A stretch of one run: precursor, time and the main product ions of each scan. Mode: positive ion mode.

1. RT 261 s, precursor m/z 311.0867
245.1038 (58), 230.0798 (41), 218.0231 (53), 173.0582 (153), 157.0789 (54), 156.0772 (999), 156.0118 (277), 155.0676 (48), 154.0623 (135), 141.0546 (74), 127.0509 (57), 124.0497 (40), 108.0450 (610), 99.0572 (40), 92.0502 (515), 65.0388 (55)

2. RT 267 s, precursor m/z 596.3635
594.3258 (61), 593.3256 (358), 471.2665 (83), 470.2647 (244), 469.2474 (115), 468.2444 (211), 467.2376 (69), 346.1745 (66), 345.1736 (945), 344.1690 (999), 343.1668 (585), 194.0848 (44), 89.0593 (101)

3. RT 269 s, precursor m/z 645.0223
622.0220 (456), 616.3554 (456), 532.0756 (631), 490.9042 (456), 271.1128 (504), 133.0851 (999)

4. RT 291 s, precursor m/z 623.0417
558.0150 (261), 541.0084 (86), 540.0056 (999), 477.9897 (326), 475.9952 (147), 457.9838 (49), 455.9867 (139), 415.9728 (93), 413.9781 (111), 395.9659 (49), 393.9721 (170), 351.9612 (57), 331.9535 (75), 289.9433 (43), 133.0862 (49), 89.0608 (58)

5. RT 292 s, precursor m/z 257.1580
165.0901 (127), 162.1127 (450), 144.1040 (111), 133.1026 (122), 131.0864 (88), 129.0796 (115), 119.0860 (119), 105.0721 (136), 103.0392 (147), 97.1044 (84), 95.0877 (129), 93.0693 (164), 91.0546 (104), 85.0288 (999), 81.0718 (134), 77.0393 (105), 70.0308 (92), 67.0537 (112)

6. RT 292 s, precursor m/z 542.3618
524.3380 (124), 506.3288 (248), 488.3177 (217), 393.2164 (111), 254.1482 (127), 221.1422 (219), 188.1031 (277), 177.1128 (480), 168.1068 (166), 166.0911 (246), 146.0954 (330), 144.0772 (357), 133.0865 (999), 124.0806 (475), 102.0683 (380), 89.0601 (658), 87.0445 (164), 73.0297 (181)

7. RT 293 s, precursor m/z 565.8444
309.1881 (139), 265.1623 (108), 254.1464 (110), 232.1307 (159), 221.1380 (177), 188.1052 (121), 177.1125 (765), 168.1063 (117), 166.0925 (385), 155.1004 (162), 146.0934 (420), 144.0768 (402), 133.0859 (999), 124.0812 (731), 102.0683 (356), 89.0612 (571), 80.0539 (113), 73.0300 (201)

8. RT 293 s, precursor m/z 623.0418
558.0187 (291), 541.0078 (113), 540.0063 (999), 477.9894 (447), 475.9941 (196), 457.9799 (53), 455.9881 (241), 415.9737 (119), 413.9782 (107), 393.9717 (186), 351.9601 (77), 331.9538 (89), 177.1124 (66), 133.0866 (203), 124.0815 (62), 102.0679 (123), 89.0605 (154), 73.0290 (114)

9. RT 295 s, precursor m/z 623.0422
558.0179 (268), 541.0120 (74), 540.0063 (999), 477.9901 (340), 475.9933 (182), 457.9814 (54), 455.9869 (183), 415.9710 (126), 413.9769 (92), 393.9716 (139), 351.9605 (53), 331.9552 (73), 289.9420 (41), 133.0867 (73), 89.0607 (59)

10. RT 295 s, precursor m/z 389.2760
371.2580 (40), 353.2486 (55), 203.0441 (267), 202.0499 (130), 201.0465 (999), 193.0755 (40), 167.0822 (53), 166.0773 (457), 165.0704 (170)

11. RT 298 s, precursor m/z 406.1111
387.2077 (82), 369.2344 (41), 369.1915 (42), 353.2477 (73), 335.2405 (47), 229.0641 (61), 209.1314 (40), 124.0400 (999), 107.0330 (47), 106.0292 (856), 78.0359 (118)

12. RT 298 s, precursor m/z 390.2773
371.2598 (47), 351.0598 (47), 300.1927 (51), 227.1462 (51), 211.1537 (50), 204.0454 (63), 203.0434 (250), 202.0505 (154), 201.0480 (999), 193.0772 (72), 181.0989 (68), 175.1113 (46), 167.0842 (99), 166.0773 (386), 165.0718 (266), 107.0851 (63), 97.0661 (50), 54.0631 (120)

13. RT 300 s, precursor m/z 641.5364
431.1862 (107), 393.2087 (118), 232.1320 (104), 221.1419 (224), 210.1174 (143), 190.1221 (180), 177.1127 (672), 168.1084 (186), 166.0914 (183), 155.0990 (211), 146.0946 (341), 144.0763 (181), 133.0864 (999), 124.0808 (446), 102.0676 (301), 89.0602 (436), 87.0452 (141), 80.0559 (199)

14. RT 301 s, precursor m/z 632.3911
437.2316 (95), 245.1455 (91), 199.1236 (166), 188.1028 (164), 177.1126 (577), 168.1084 (306), 166.0916 (86), 155.1013 (178), 146.0940 (533), 144.0773 (145), 133.0868 (999), 131.0725 (112), 124.0821 (462), 102.0698 (366), 89.0610 (554), 87.0448 (309), 80.0554 (134), 73.0292 (117)

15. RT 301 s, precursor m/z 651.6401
393.2084 (92), 243.1606 (102), 236.1278 (88), 221.1377 (227), 210.1162 (110), 190.1193 (101), 177.1128 (533), 168.1092 (130), 166.0949 (138), 155.0987 (128), 146.0956 (285), 144.0769 (153), 133.0867 (999), 124.0812 (380), 102.0684 (474), 89.0603 (688), 87.0454 (157), 80.0561 (116)

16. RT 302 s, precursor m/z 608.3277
291.1722 (170), 221.1396 (221), 210.1152 (75), 199.1255 (113), 188.1024 (75), 177.1119 (560), 168.1101 (133), 166.0892 (211), 155.0983 (84), 146.0930 (213), 144.0767 (213), 133.0867 (999), 124.0815 (726), 102.0689 (287), 89.0601 (457), 87.0441 (143), 80.0550 (237), 73.0289 (130)

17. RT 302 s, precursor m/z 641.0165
613.3359 (155), 265.1429 (161), 254.1415 (142), 221.1429 (110), 199.1282 (125), 188.1036 (228), 177.1129 (427), 168.1060 (185), 166.0906 (292), 155.0977 (118), 146.0942 (272), 144.0773 (404), 133.0865 (999), 124.0811 (369), 102.0688 (300), 89.0598 (432), 87.0456 (197), 73.0302 (164)

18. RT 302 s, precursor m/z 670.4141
243.1518 (94), 221.1404 (206), 210.1199 (142), 190.1214 (99), 188.1030 (175), 178.1149 (122), 177.1118 (478), 168.1105 (164), 166.0908 (260), 146.0947 (292), 144.0776 (110), 133.0867 (999), 124.0808 (742), 102.0679 (372), 89.0604 (499), 87.0443 (146), 80.0554 (100), 73.0296 (146)

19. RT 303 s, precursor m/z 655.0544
265.1667 (93), 232.1292 (100), 221.1385 (179), 210.1165 (125), 199.1245 (87), 188.1037 (130), 177.1128 (537), 168.1071 (111), 166.0905 (209), 155.0980 (161), 146.0943 (300), 144.0779 (163), 133.0863 (999), 124.0811 (504), 102.0680 (440), 89.0601 (524), 87.0453 (107), 80.0544 (165)

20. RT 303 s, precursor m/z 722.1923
265.1662 (84), 221.1392 (199), 199.1268 (130), 188.1030 (143), 177.1124 (551), 168.1065 (210), 166.0905 (162), 155.1007 (121), 146.0954 (284), 144.0775 (96), 134.0900 (84), 133.0864 (999), 124.0813 (468), 117.0920 (103), 102.0683 (267), 89.0603 (356), 87.0458 (89), 73.0292 (82)

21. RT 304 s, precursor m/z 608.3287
276.1585 (120), 232.1285 (129), 221.1383 (172), 190.1218 (124), 188.1052 (167), 177.1115 (647), 168.1066 (216), 166.0922 (226), 155.0990 (203), 146.0939 (370), 144.0774 (372), 133.0863 (999), 124.0812 (465), 102.0684 (327), 89.0610 (512), 87.0452 (136), 80.0548 (140), 73.0295 (150)

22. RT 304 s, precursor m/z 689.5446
254.1441 (243), 232.1302 (147), 221.1371 (201), 221.1152 (127), 190.1206 (227), 188.1035 (185), 178.1142 (146), 177.1124 (702), 166.0883 (336), 146.0932 (388), 144.0780 (291), 133.0860 (999), 131.0716 (180), 124.0807 (489), 102.0676 (226), 89.0608 (441), 87.0444 (123), 80.0550 (205)

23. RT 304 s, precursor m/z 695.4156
235.7946 (125), 232.1303 (186), 221.1371 (159), 210.1154 (155), 188.1036 (238), 178.1139 (115), 177.1126 (585), 175.0980 (158), 168.1092 (144), 166.0890 (269), 146.0946 (281), 144.0761 (217), 133.0868 (999), 131.0709 (125), 124.0814 (418), 102.0681 (222), 89.0605 (352), 80.0556 (156)

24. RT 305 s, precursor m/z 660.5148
657.3555 (66), 254.1444 (59), 188.1036 (143), 177.1129 (371), 168.1098 (83), 166.0897 (141), 146.0945 (177), 144.0780 (153), 133.0864 (999), 131.0717 (84), 124.0811 (515), 117.0915 (66), 113.0600 (85), 102.0686 (407), 89.0606 (657), 87.0445 (174), 80.0550 (189), 73.0298 (287)

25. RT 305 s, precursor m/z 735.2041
232.1301 (120), 221.1362 (153), 210.1158 (162), 201.1124 (153), 188.1041 (387), 177.1132 (539), 168.1098 (114), 166.0906 (380), 146.0943 (272), 144.0774 (411), 133.0860 (999), 131.0701 (120), 124.0810 (423), 102.0672 (485), 89.0600 (864), 87.0457 (221), 80.0549 (200), 73.0295 (237)

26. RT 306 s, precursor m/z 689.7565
232.1316 (86), 221.1387 (198), 188.1056 (84), 177.1130 (659), 168.1071 (105), 166.0915 (158), 155.0994 (144), 146.0945 (236), 144.0776 (261), 133.0864 (994), 131.0713 (78), 124.0812 (577), 117.0923 (133), 102.0684 (350), 89.0606 (999), 87.0452 (210), 80.0550 (211), 73.0293 (254)

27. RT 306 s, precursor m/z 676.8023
254.1437 (84), 221.1392 (154), 210.1177 (126), 199.1250 (94), 188.1051 (177), 177.1132 (559), 168.1074 (131), 166.0908 (121), 155.1002 (119), 146.0939 (236), 144.0776 (186), 133.0865 (999), 124.0813 (434), 102.0680 (256), 89.0604 (467), 87.0447 (148), 80.0553 (125), 73.0287 (83)

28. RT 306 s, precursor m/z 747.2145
265.1646 (144), 232.1313 (116), 221.1382 (299), 210.1162 (157), 199.1249 (172), 190.1199 (141), 188.1040 (293), 177.1125 (744), 168.1080 (148), 166.0901 (266), 155.1005 (174), 146.0943 (388), 144.0778 (230), 133.0863 (999), 124.0809 (448), 102.0679 (380), 89.0607 (505), 87.0452 (117)

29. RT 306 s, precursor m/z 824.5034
309.1924 (131), 265.1654 (126), 243.1497 (150), 221.1387 (404), 210.1159 (123), 199.1248 (171), 188.1054 (186), 177.1125 (806), 168.1083 (192), 166.0904 (174), 155.0995 (236), 146.0949 (350), 133.0863 (999), 124.0818 (412), 117.0913 (133), 102.0683 (197), 89.0604 (475), 87.0441 (143)

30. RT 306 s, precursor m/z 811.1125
254.1419 (119), 243.1526 (130), 232.1295 (138), 221.1393 (338), 210.1165 (126), 199.1245 (119), 190.1204 (147), 188.1025 (136), 177.1128 (653), 168.1080 (225), 155.0998 (213), 146.0951 (328), 133.0865 (999), 124.0823 (253), 117.0922 (269), 102.0680 (232), 89.0609 (370), 87.0436 (161)

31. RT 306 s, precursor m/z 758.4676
265.1634 (138), 221.1370 (197), 210.1183 (156), 199.1261 (159), 190.1207 (159), 188.1033 (237), 177.1128 (653), 168.1074 (170), 166.0914 (176), 155.1006 (121), 146.0941 (325), 144.0783 (154), 133.0865 (999), 124.0814 (411), 117.0912 (97), 102.0679 (245), 89.0603 (459), 80.0559 (146)

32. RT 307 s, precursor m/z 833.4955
309.1922 (171), 265.1645 (189), 243.1494 (121), 221.1409 (434), 199.1255 (322), 190.1214 (128), 188.1048 (200), 177.1122 (635), 168.1069 (307), 155.0993 (323), 146.0949 (333), 144.0763 (138), 133.0863 (999), 131.0711 (146), 124.0812 (489), 102.0689 (212), 89.0601 (469), 87.0454 (199)

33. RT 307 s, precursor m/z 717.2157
265.1623 (124), 232.1278 (110), 221.1382 (251), 190.1206 (96), 188.1041 (163), 177.1129 (562), 168.1079 (134), 166.0901 (245), 155.0997 (161), 146.0942 (369), 144.0775 (183), 133.0865 (999), 124.0816 (389), 102.0683 (330), 89.0604 (469), 87.0456 (150), 80.0554 (108), 73.0283 (103)

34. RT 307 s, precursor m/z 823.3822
265.1700 (169), 254.1440 (194), 243.1505 (228), 232.1276 (202), 221.1382 (539), 210.1192 (270), 199.1245 (266), 190.1208 (173), 188.1039 (273), 177.1128 (999), 168.1068 (212), 155.0998 (293), 146.0959 (314), 133.0864 (968), 124.0817 (755), 102.0676 (207), 89.0602 (561), 87.0445 (197)

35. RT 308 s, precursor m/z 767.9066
265.1605 (97), 254.1422 (102), 221.1391 (320), 210.1183 (93), 199.1241 (129), 190.1203 (113), 177.1128 (714), 168.1078 (166), 166.0896 (126), 155.0992 (150), 146.0943 (434), 144.0770 (130), 133.0866 (999), 124.0812 (373), 117.0915 (145), 102.0684 (318), 89.0607 (515), 80.0546 (93)

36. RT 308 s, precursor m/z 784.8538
265.1633 (140), 221.1377 (269), 210.1154 (146), 199.1261 (193), 190.1200 (124), 188.1025 (128), 177.1131 (740), 168.1062 (207), 166.0898 (144), 155.0999 (199), 146.0940 (254), 133.0862 (999), 131.0704 (127), 124.0817 (349), 117.0917 (141), 102.0670 (227), 89.0605 (441), 87.0443 (140)

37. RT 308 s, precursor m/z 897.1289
265.1662 (168), 243.1483 (129), 232.1291 (190), 221.1379 (293), 219.1210 (158), 199.1277 (135), 177.1113 (674), 168.1083 (170), 166.0927 (113), 161.1196 (92), 155.0985 (164), 146.0948 (212), 133.0865 (999), 124.0816 (126), 117.0913 (176), 102.0692 (104), 89.0605 (199), 87.0434 (89)

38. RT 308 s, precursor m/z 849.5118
309.1864 (140), 265.1636 (156), 251.8129 (88), 221.1374 (260), 190.1209 (166), 177.1121 (640), 175.0977 (116), 168.1071 (222), 166.0911 (136), 157.0845 (86), 155.1017 (223), 146.0962 (259), 134.0877 (84), 133.0866 (999), 124.0808 (453), 117.0908 (94), 102.0675 (153), 89.0607 (341)

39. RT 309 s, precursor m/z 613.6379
232.1294 (84), 221.1393 (157), 210.1176 (110), 199.1263 (78), 188.1047 (110), 177.1132 (640), 168.1063 (118), 166.0891 (194), 155.0994 (288), 146.0948 (388), 144.0780 (231), 133.0867 (999), 124.0811 (609), 102.0682 (502), 89.0605 (683), 87.0444 (91), 80.0548 (173), 73.0300 (124)

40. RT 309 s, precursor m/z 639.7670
221.1392 (193), 199.1250 (100), 190.1197 (110), 188.1036 (142), 177.1131 (759), 168.1083 (166), 166.0901 (175), 155.0990 (210), 146.0948 (388), 144.0764 (254), 133.0867 (999), 131.0724 (140), 124.0813 (579), 102.0687 (506), 89.0608 (521), 87.0450 (143), 80.0552 (206), 73.0290 (106)

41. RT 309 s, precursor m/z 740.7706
265.1690 (94), 254.1441 (88), 221.1397 (379), 210.1188 (94), 199.1268 (209), 190.1186 (127), 188.1034 (143), 177.1122 (999), 168.1084 (121), 155.1003 (143), 146.0952 (321), 144.0761 (154), 133.0866 (864), 131.0702 (101), 124.0802 (531), 102.0683 (291), 89.0607 (414), 80.0561 (107)

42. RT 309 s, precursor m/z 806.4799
309.1885 (112), 265.1649 (291), 232.1313 (144), 221.1387 (396), 210.1158 (114), 190.1179 (252), 177.1136 (799), 168.1089 (218), 166.0905 (201), 161.1174 (153), 155.0997 (225), 146.0942 (239), 133.0864 (999), 124.0803 (337), 117.0917 (213), 113.0583 (117), 102.0689 (303), 89.0603 (590)

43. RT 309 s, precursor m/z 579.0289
538.2517 (381), 232.1312 (152), 210.1163 (147), 199.1277 (108), 190.1210 (166), 188.1060 (155), 177.1122 (605), 166.0912 (173), 155.0995 (288), 146.0944 (359), 144.0772 (248), 133.0862 (999), 131.0704 (140), 124.0818 (800), 102.0681 (712), 89.0603 (936), 80.0559 (284), 73.0287 (126)

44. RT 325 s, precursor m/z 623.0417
559.0178 (51), 558.0168 (290), 541.0096 (85), 540.0060 (999), 478.9914 (53), 477.9913 (319), 475.9929 (139), 457.9815 (56), 455.9873 (152), 415.9722 (122), 413.9766 (116), 395.9675 (53), 393.9729 (138), 351.9581 (76), 331.9555 (101), 269.9381 (53)

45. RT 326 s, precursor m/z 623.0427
558.0182 (323), 541.0094 (134), 540.0067 (999), 478.9914 (58), 477.9893 (341), 475.9946 (178), 457.9803 (65), 455.9892 (158), 415.9712 (161), 413.9761 (130), 393.9713 (165), 351.9617 (79), 331.9542 (81), 269.9362 (69)

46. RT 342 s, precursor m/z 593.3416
469.2363 (50), 468.2516 (166), 344.1671 (75), 343.1652 (84), 304.1761 (174), 303.1699 (621), 181.1034 (140), 180.1024 (999), 124.0776 (77), 123.0429 (44)

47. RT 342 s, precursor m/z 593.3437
468.2476 (72), 344.1730 (87), 343.1669 (116), 304.1749 (83), 303.1718 (521), 181.1077 (86), 180.1025 (999), 124.0755 (68)

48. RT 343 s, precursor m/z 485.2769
471.3072 (104), 466.2962 (82), 426.1949 (86), 413.3053 (69), 341.2816 (68), 324.1616 (66), 323.2753 (67), 213.0433 (43), 162.1135 (999), 126.0221 (166), 109.1085 (44), 85.0293 (48)

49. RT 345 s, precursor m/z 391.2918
355.2629 (999), 327.2712 (466), 309.2591 (613), 215.1798 (814), 213.1644 (473), 201.1648 (599), 199.1503 (624), 175.1491 (552), 161.1326 (793), 159.1168 (447), 149.1333 (420), 147.1171 (565), 145.1031 (562), 133.1031 (500), 121.1034 (501), 119.0867 (410), 109.1029 (464), 107.0867 (403)

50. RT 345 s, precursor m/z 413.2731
212.0636 (844), 171.1190 (999), 162.1106 (802)

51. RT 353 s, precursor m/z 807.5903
417.2909 (51), 416.2867 (295), 415.2830 (999), 413.2679 (104)

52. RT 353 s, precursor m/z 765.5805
392.2901 (56), 391.2756 (64), 375.2942 (72), 374.2737 (102), 373.2749 (291), 358.2854 (304), 357.2785 (999), 356.2681 (170), 355.2640 (376), 340.2652 (47), 339.2643 (156), 337.2540 (143), 311.1382 (51), 261.1881 (41), 243.1795 (52), 181.1211 (84), 133.0861 (55)

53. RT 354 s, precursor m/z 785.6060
376.2938 (40), 375.2899 (104), 373.2733 (53), 358.2837 (257), 357.2793 (999), 355.2643 (46), 339.2689 (127)

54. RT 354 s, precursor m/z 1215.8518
1215.8396 (95), 825.5509 (144), 824.5446 (371), 823.5389 (999), 437.2592 (48)

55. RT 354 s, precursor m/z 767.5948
391.2920 (67), 375.2893 (168), 373.2714 (133), 358.2839 (229), 357.2793 (999), 355.2646 (157), 340.2727 (62), 339.2708 (131), 321.2610 (48), 275.2058 (46)

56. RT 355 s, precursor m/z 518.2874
495.2670 (100), 478.2613 (64), 477.2556 (96), 467.2700 (276), 450.2609 (140), 449.2562 (505), 433.2502 (56), 432.2471 (299), 431.2459 (999), 414.2399 (55), 413.2374 (675), 396.2364 (79), 395.2265 (194), 123.0440 (41)

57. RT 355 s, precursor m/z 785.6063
391.2834 (56), 376.2909 (42), 375.2875 (83), 373.2735 (135), 358.2815 (250), 357.2794 (999), 355.2616 (97), 339.2690 (209), 309.2580 (52)

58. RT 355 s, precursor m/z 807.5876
417.2881 (52), 416.2859 (312), 415.2814 (999), 414.2692 (170), 413.2667 (541)

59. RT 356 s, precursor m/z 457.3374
457.3342 (152), 416.2896 (54), 415.2793 (98), 414.2702 (540), 413.2668 (999), 193.0923 (56), 185.1341 (43), 137.0571 (41)

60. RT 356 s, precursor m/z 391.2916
355.2640 (260), 310.2621 (170), 309.2585 (726), 227.1801 (167), 215.1803 (230), 213.1643 (228), 201.1646 (237), 199.1493 (348), 159.1170 (243), 149.1329 (340), 147.1169 (269), 145.1019 (999), 133.1018 (202), 121.1018 (201), 119.0864 (242), 107.0859 (226), 105.0710 (173), 95.0864 (163)

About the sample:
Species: Homo sapiens
Acquired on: maXis
Preparation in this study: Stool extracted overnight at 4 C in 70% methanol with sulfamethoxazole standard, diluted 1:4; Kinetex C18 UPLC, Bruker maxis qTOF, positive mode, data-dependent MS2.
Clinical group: Crohn's disease
Material: feces
Project: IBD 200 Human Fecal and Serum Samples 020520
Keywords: human, fecal, IBD
